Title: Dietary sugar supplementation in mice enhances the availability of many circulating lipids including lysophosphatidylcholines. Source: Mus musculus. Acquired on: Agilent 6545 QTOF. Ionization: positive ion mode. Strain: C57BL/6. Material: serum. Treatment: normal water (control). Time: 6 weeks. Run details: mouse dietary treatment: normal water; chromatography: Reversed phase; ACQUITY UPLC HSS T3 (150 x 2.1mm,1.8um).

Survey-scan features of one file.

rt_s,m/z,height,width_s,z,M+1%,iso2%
1430,977.8,9.8e2,7,-,-,-
1430,864.7,6.9e2,4,-,-,-
1430,792.6,2.7e2,5,-,-,-
1431,880.8,1.0e3,6,1,59,-
1431,1034.9,6.3e2,5,-,-,-
1431,1046.9,3.0e2,5,-,-,-
1431,841.7,5.3e2,5,1,63,-
1431,748.5,4.1e2,42,-,-,-
1432,893.7,7.9e2,2,-,-,-
1432,501.4,7.6e2,14,-,-,-
1432,662.6,4.2e2,5,-,-,-
1433,726.6,1.5e3,6,1,53,20
1433,867.7,1.0e3,5,1,65,-
1433,381.4,6.5e2,8,-,-,-
1433,894.8,6.9e2,5,-,-,-
1433,529.4,3.4e2,12,-,-,-
1434,487.4,4.4e2,12,-,-,-
1434,916.8,4.3e2,5,-,-,-
1434,663.5,3.3e2,6,-,-,-
1434,952.8,1.8e3,3,-,-,-
1435,672.5,6.5e2,3,-,-,-
1435,367.3,1.5e3,10,1,38,-
1435,1022.9,1.1e3,5,1,76,-
1435,283.3,8.8e2,3,-,-,-
1435,710.5,6.9e2,4,-,-,-
1435,1424.4,4.9e2,3,1,136,-
1435,1036.9,4.4e2,8,1,97,-
1436,914.8,1.4e3,6,1,62,-
1436,696.6,3.9e2,3,-,-,-
1436,1364.1,9.4e2,4,1,129,-
1436,778.5,4.6e2,3,-,-,-
1437,709.5,1.2e3,5,-,-,-
1437,303.2,9.5e2,6,-,-,-
1437,1039.9,3.8e2,3,-,-,-
1437,949.8,7.3e2,1,-,-,-
1437,429.4,3.3e2,6,-,-,-
1438,858.8,5.6e2,7,-,-,-
1438,438.4,3.4e2,8,-,-,-
1438,923.9,8.1e2,2,-,-,-
1438,940.7,4.1e2,3,-,-,-
